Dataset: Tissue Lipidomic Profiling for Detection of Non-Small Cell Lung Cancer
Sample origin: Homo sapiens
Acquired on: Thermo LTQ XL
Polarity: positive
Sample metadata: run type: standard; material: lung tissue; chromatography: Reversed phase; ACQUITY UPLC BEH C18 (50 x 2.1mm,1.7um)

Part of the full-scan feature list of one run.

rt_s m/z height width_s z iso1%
463 734.591 1.4e5 78 - -
463 406.301 1.1e5 27 - -
463 152.082 1.0e5 9 - -
463 867.514 9.8e4 27 - -
463 186.185 9.3e4 13 - -
463 164.082 9.1e4 38 - -
463 496.421 8.6e4 11 - -
465 360.133 1.1e5 7 - -
465 116.082 1.1e5 22 - -
465 526.835 1.0e5 22 - -
466 121.126 2.2e5 9 - -
466 693.613 1.3e5 69 - -
466 117.066 1.2e5 47 - -
466 110.072 1.1e5 39 - -
466 548.848 1.1e5 18 - -
466 259.135 1.0e5 8 - -
466 320.288 8.9e4 25 - -
467 741.634 1.3e5 55 - -
467 184.986 1.2e5 12 - -
467 361.366 1.1e5 19 - -
467 446.254 1.0e5 15 - -
467 181.122 1.0e5 27 - -
467 338.325 8.3e4 9 - -
467 1029.557 8.3e4 13 - -
468 173.080 1.5e5 33 - -
468 473.265 1.2e5 25 - -
468 312.166 1.1e5 15 - -
468 144.175 9.6e4 20 - -
468 600.469 8.1e4 9 - -
468 771.617 8.1e4 7 - -
468 156.102 8.0e4 8 - -
469 154.005 1.1e5 12 - -
469 190.050 1.1e5 11 - -
469 379.301 1.1e5 9 - -
469 327.078 1.1e5 28 - -
469 200.164 9.9e4 18 - -
470 331.340 1.1e5 41 - -
470 517.311 1.1e5 26 - -
470 146.092 1.0e5 13 - -
470 150.091 1.0e5 22 - -
470 143.118 9.5e4 18 - -
470 363.310 9.5e4 15 - -
472 584.501 3.5e5 11 1 40
472 142.123 1.4e5 113 - -
472 142.050 1.3e5 98 - -
472 180.102 1.2e5 42 - -
472 453.167 1.1e5 16 - -
472 175.098 9.4e4 15 - -
473 506.425 1.4e5 21 - -
473 562.519 1.3e5 7 - -
473 474.285 1.3e5 89 - -
473 828.619 1.1e5 34 - -
473 127.087 9.4e4 11 - -
473 727.465 8.9e4 7 - -
474 482.306 1.1e5 21 - -
474 256.227 1.0e5 6 - -
475 537.535 3.6e5 15 1 36
475 149.071 1.2e5 45 - -
475 283.263 1.2e5 27 - -
475 198.124 1.1e5 45 - -
475 209.096 1.1e5 39 - -
475 746.646 9.8e4 6 - -
475 166.086 9.6e4 13 - -
476 559.517 2.5e5 18 1 43
476 448.303 1.3e5 102 - -
476 294.243 1.0e5 15 - -
476 272.258 1.0e5 12 - -
476 157.122 9.4e4 25 - -
476 155.107 8.7e4 8 - -
477 740.630 3.9e5 133 - -
477 194.118 3.3e5 753 - -
477 167.034 1.8e5 436 - -
477 313.199 1.4e5 59 - -
477 776.578 1.3e5 47 - -
477 458.281 1.2e5 18 - -
477 109.076 9.3e4 13 - -
477 429.340 8.8e4 13 - -
477 327.201 8.3e4 8 - -
477 133.097 8.3e4 12 - -
479 661.537 1.6e5 7 - -
479 480.353 1.3e5 19 - -
480 317.196 1.4e5 165 - -
480 571.143 8.4e4 19 - -
480 210.110 8.3e4 9 - -
481 185.023 1.0e5 28 - -
481 155.070 1.0e5 20 - -
481 185.092 9.5e4 16 - -
481 146.118 9.1e4 7 - -
481 361.366 8.0e4 8 - -
481 153.066 7.7e4 26 - -
482 289.274 1.5e5 341 - -
482 593.125 1.3e5 68 - -
482 304.024 9.7e4 13 - -
483 151.087 1.4e5 267 - -
483 152.082 1.3e5 15 - -
483 141.102 1.2e5 71 - -
483 291.272 9.6e4 12 - -
485 411.106 1.2e5 15 - -
485 424.282 9.9e4 9 - -
485 710.648 8.9e4 9 - -
485 435.327 8.3e4 11 - -
486 352.246 1.1e5 45 - -
486 121.127 1.1e5 7 - -
486 396.259 9.3e4 12 - -
486 180.102 9.3e4 14 - -
487 173.081 1.3e5 25 - -
487 146.092 1.2e5 6 - -
487 186.185 9.4e4 25 - -
487 803.599 8.4e4 11 - -
488 144.066 1.4e5 19 - -
488 195.138 1.2e5 21 - -
488 582.581 1.2e5 7 - -
488 371.315 1.1e5 34 - -
488 332.220 1.0e5 32 - -
488 137.096 8.6e4 9 - -
489 585.533 2.4e5 9 1 54
489 150.103 1.2e5 18 - -
489 467.194 1.2e5 25 - -
489 337.330 1.0e5 24 - -
489 771.618 9.6e4 19 - -
489 220.106 9.6e4 9 - -
489 157.122 9.1e4 16 - -
490 658.411 1.5e5 61 - -
490 110.072 1.3e5 49 - -
490 450.083 9.9e4 8 - -
490 181.122 9.4e4 12 - -
490 496.421 9.4e4 16 - -
490 143.118 9.3e4 7 - -
492 150.091 1.3e5 11 - -
492 135.055 1.1e5 15 - -
492 155.081 1.1e5 21 - -
493 127.039 1.2e5 34 - -
493 167.107 1.1e5 59 - -
493 309.019 1.1e5 9 - -
493 131.162 1.1e5 47 - -
493 128.071 1.0e5 22 - -
493 314.269 1.0e5 31 - -
493 227.212 1.0e5 9 - -
493 144.175 9.0e4 21 - -
494 580.530 1.7e5 8 - -
494 304.024 9.6e4 11 - -
494 443.035 9.1e4 21 - -
495 394.308 1.1e5 12 - -
495 520.333 9.7e4 12 - -
495 801.629 9.6e4 13 - -
495 394.352 9.2e4 16 - -
495 429.341 8.6e4 7 - -
495 268.227 8.0e4 11 - -
496 246.243 1.7e5 295 - -
496 246.101 1.2e5 34 - -
496 350.230 1.1e5 16 - -
496 328.285 1.0e5 55 - -
498 173.092 1.3e5 81 - -
498 185.023 1.2e5 13 - -
498 294.243 1.1e5 8 - -
499 409.339 1.4e5 15 - -
499 905.936 9.7e4 8 - -
500 168.102 1.1e5 14 - -
500 411.106 1.0e5 8 - -
500 169.097 9.6e4 16 - -
501 713.611 2.1e5 147 - -
501 720.633 1.4e5 65 - -
501 363.330 1.1e5 39 - -
501 259.039 1.0e5 29 - -
501 156.138 8.7e4 9 - -
502 435.328 1.3e5 28 - -
502 209.096 1.1e5 13 - -
502 435.364 1.1e5 21 - -
502 116.071 1.1e5 12 - -
502 453.167 1.0e5 21 - -
502 127.087 1.0e5 22 - -
502 207.072 8.8e4 13 - -
503 173.081 1.3e5 14 - -
503 267.095 1.3e5 64 - -
503 266.152 9.8e4 13 - -
505 634.624 2.3e5 9 - -
505 648.641 1.9e5 8 - -
505 802.596 1.5e5 122 - -
505 155.070 1.1e5 7 - -
505 771.617 9.9e4 40 - -
505 758.221 9.8e4 21 - -
506 736.663 2.2e5 107 - -
506 710.644 1.8e5 14 - -
506 266.013 1.0e5 7 - -
506 163.133 8.7e4 7 - -
507 459.628 2.0e5 14 - -
507 627.522 1.9e5 11 - -
507 647.619 1.8e5 8 - -
507 172.170 1.2e5 51 - -
507 365.082 1.2e5 80 - -
507 200.164 1.1e5 27 - -
507 162.103 1.1e5 9 - -
507 111.092 1.1e5 25 - -
507 116.082 1.0e5 16 - -
507 153.091 1.0e5 53 - -
507 797.632 9.9e4 6 - -
507 319.244 9.2e4 11 - -
508 636.900 1.4e5 44 - -
508 195.159 1.2e5 51 - -
508 142.086 1.0e5 6 - -
